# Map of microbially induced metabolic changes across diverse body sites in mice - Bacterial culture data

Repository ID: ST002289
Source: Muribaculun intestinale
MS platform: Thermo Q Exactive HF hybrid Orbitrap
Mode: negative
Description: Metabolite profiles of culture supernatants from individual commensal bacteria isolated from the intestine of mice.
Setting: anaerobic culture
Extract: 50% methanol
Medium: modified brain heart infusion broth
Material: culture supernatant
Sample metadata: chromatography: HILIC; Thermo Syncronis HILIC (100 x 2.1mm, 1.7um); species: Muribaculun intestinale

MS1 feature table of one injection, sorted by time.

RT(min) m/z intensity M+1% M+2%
1.85 298.964 2.3e4 - -
1.85 132.900 2.2e4 - -
1.85 83.025 2.2e4 - -
1.85 100.915 2.0e4 - -
1.85 116.714 1.7e4 - -
1.85 200.941 1.6e4 - -
1.85 232.938 1.5e4 - -
1.85 154.943 1.4e4 - -
1.85 124.954 1.2e4 - -
1.85 227.012 1.2e4 - -
1.85 75.033 1.0e4 - -
1.85 120.996 9.6e3 - -
1.86 296.966 5.7e4 - -
1.86 100.952 3.2e4 - -
1.86 333.962 2.2e4 - -
1.86 226.801 1.3e4 - -
1.86 144.955 9.7e3 - -
1.86 232.934 9.5e3 - -
1.88 117.324 1.5e4 - -
1.88 118.004 1.1e4 - -
1.89 117.010 4.8e4 - -
1.89 226.071 2.6e4 8 -
1.89 117.358 2.3e4 - -
1.89 117.928 2.1e4 - -
1.89 116.688 1.4e4 - -
1.89 117.351 1.4e4 - -
1.89 274.004 1.2e4 - -
1.90 237.914 5.5e4 - -
1.90 257.946 2.8e4 - -
1.90 137.966 2.5e4 - -
1.90 73.018 1.9e4 - -
1.90 238.925 1.6e4 - -
1.90 118.025 1.5e4 - -
1.90 259.031 1.4e4 - -
1.90 114.934 1.3e4 - -
1.90 202.035 1.0e4 - -
1.91 116.992 4.7e4 - -
1.91 117.027 4.1e4 - -
1.91 100.914 3.2e4 - -
1.91 236.918 1.9e4 - -
1.91 356.951 1.6e4 - -
1.91 215.001 1.2e4 - -
1.91 233.923 1.1e4 - -
1.91 197.946 1.0e4 - -
1.92 215.936 2.1e4 - -
1.92 144.030 1.3e4 - -
1.92 73.041 1.2e4 - -
1.92 217.004 1.0e4 - -
1.93 117.008 4.2e4 - -
1.93 84.009 2.8e4 - -
1.93 279.008 2.0e4 - -
1.94 527.249 2.6e4 - -
1.94 83.025 2.2e4 - -
1.94 178.940 1.1e4 - -
1.95 100.952 2.7e4 - -
1.95 85.999 2.3e4 - -
1.95 117.924 1.1e4 - -
1.95 147.066 9.4e3 - -
1.97 116.992 1.9e4 - -
1.97 93.009 1.0e4 - -
1.98 105.960 9.5e4 - -
1.98 185.006 4.6e4 - -
1.98 133.050 1.0e4 - -
1.98 173.828 9.6e3 - -
1.99 116.995 1.0e5 - -
1.99 117.042 7.0e4 - -
1.99 384.855 1.1e4 - -
1.99 528.252 9.8e3 - -
2.01 139.001 5.8e4 - -
2.01 117.043 3.5e4 - -
2.02 153.868 7.9e4 - -
2.02 155.865 4.2e4 - -
2.02 115.897 1.8e4 - -
2.02 144.890 1.1e4 - -
2.03 284.931 4.2e4 6 -
2.03 146.927 1.7e4 - -
2.04 84.009 8.7e4 - -
2.04 117.042 4.7e4 - -
2.04 224.017 1.7e4 - -
2.04 115.944 1.7e4 - -
2.06 116.996 4.0e4 - -
2.06 75.008 1.2e4 - -
2.06 154.974 1.1e4 - -
2.07 144.066 3.7e4 - -
2.07 115.897 1.5e4 - -
2.08 83.025 5.3e4 - -
2.08 236.816 2.0e4 - -
2.08 253.793 1.1e4 - -
2.10 100.914 1.8e4 - -
2.12 234.819 6.8e4 - -
2.12 227.103 2.5e4 - -
2.12 230.102 1.6e4 15 -
2.12 100.926 1.6e4 - -
2.13 212.055 2.4e4 10 -
2.15 100.926 1.3e4 - -
2.16 83.025 5.0e4 - -
2.17 226.119 5.1e4 - -
2.17 235.819 1.5e4 - -
2.18 192.066 2.7e4 11 -
2.18 190.050 2.0e4 10 -
2.18 357.165 9.5e3 - -
2.22 100.952 1.8e4 - -
2.26 100.914 1.8e4 - -
2.26 259.042 1.8e4 - -
2.26 115.897 1.6e4 - -
2.28 119.058 1.1e4 - -
2.28 261.063 9.5e3 - -
2.30 119.010 1.1e4 - -
2.30 119.059 9.9e3 - -
2.30 452.213 9.9e3 - -
2.31 59.013 8.5e4 - -
2.31 101.024 2.4e4 - -
2.31 227.091 1.5e4 15 -
2.32 218.959 6.4e4 5 -
2.32 467.212 4.0e4 - -
2.32 361.160 1.8e4 - -
2.32 146.927 1.6e4 - -
2.32 239.076 1.5e4 - -
2.32 100.926 1.5e4 - -
2.32 204.050 1.3e4 - -
2.32 310.103 1.2e4 21 -
2.32 171.040 9.6e3 - -
2.32 224.092 9.4e3 - -
2.34 201.957 2.3e4 - -
2.34 181.097 1.0e4 - -
2.35 451.181 4.4e4 27 -
2.35 293.074 3.1e4 14 -
2.35 345.129 2.7e4 - -
2.35 101.024 2.3e4 - -
2.35 325.012 1.9e4 - -
2.35 115.897 1.5e4 - -
2.35 483.244 1.3e4 21 -
2.35 489.194 1.2e4 23 -
2.35 275.102 9.4e3 21 -
2.36 187.022 4.7e4 6 -
2.36 259.074 1.8e4 13 -
2.36 261.058 1.5e4 - -
2.36 326.134 1.4e4 21 -
2.36 332.085 1.4e4 16 -
2.36 367.110 1.3e4 13 -
2.36 226.084 1.3e4 - -
2.36 119.010 1.1e4 - -
2.36 468.216 1.1e4 - -
2.39 309.105 1.3e4 18 -
2.40 141.019 1.5e4 - -
2.42 146.927 1.4e4 - -
2.44 100.915 1.8e4 - -
2.46 61.988 1.4e4 - -
2.46 257.077 1.0e4 - -
2.49 83.025 5.9e4 - -
2.51 343.149 4.5e4 - -
2.52 303.082 1.1e4 - -
2.56 206.081 5.3e4 13 -
2.60 83.025 6.2e4 - -
2.60 202.108 4.9e4 9 -
2.61 312.835 9.0e4 - -
2.61 146.927 1.4e4 - -
2.63 100.926 1.6e4 - -
2.64 328.808 2.3e4 - -
2.65 88.040 5.6e4 - -
2.65 310.840 1.2e4 - -
2.68 190.053 8.3e4 - -
2.68 192.066 6.9e4 - -
2.74 83.025 5.9e4 - -
2.74 281.086 2.5e4 - -
2.74 313.835 2.0e4 - -
2.74 229.118 9.5e3 - -
2.75 260.103 1.2e4 - -
2.79 83.025 5.8e4 - -
2.80 190.017 1.7e4 - -
2.80 100.926 1.3e4 - -
2.82 139.944 4.9e4 - -
2.82 253.793 1.2e4 - -
2.85 155.865 2.5e4 - -
2.85 204.904 1.1e4 - -
2.88 157.871 1.0e4 - -
2.88 330.093 1.0e4 - -
2.89 291.082 2.6e4 13 -
2.89 221.949 2.4e4 - -
2.89 198.022 2.0e4 11 -
2.90 83.025 5.9e4 3 -
2.90 153.868 4.7e4 - -
2.90 176.038 4.4e4 - -
2.90 245.077 2.2e4 - -
2.90 247.808 1.8e4 - -
2.90 190.011 1.5e4 - -
2.92 197.056 7.5e4 9 -
2.92 155.873 2.8e4 - -
2.92 161.045 2.0e4 - -
2.92 216.087 1.7e4 14 -
2.92 313.049 1.5e4 - -
2.92 244.027 1.2e4 - -
2.92 184.043 1.1e4 - -
2.92 260.078 1.1e4 - -
2.94 226.801 1.1e4 - -
2.95 116.035 3.0e4 - -
2.95 85.999 1.5e4 - -
2.95 157.872 1.3e4 - -
2.97 176.874 1.1e4 - -
3.01 240.134 1.0e4 - -
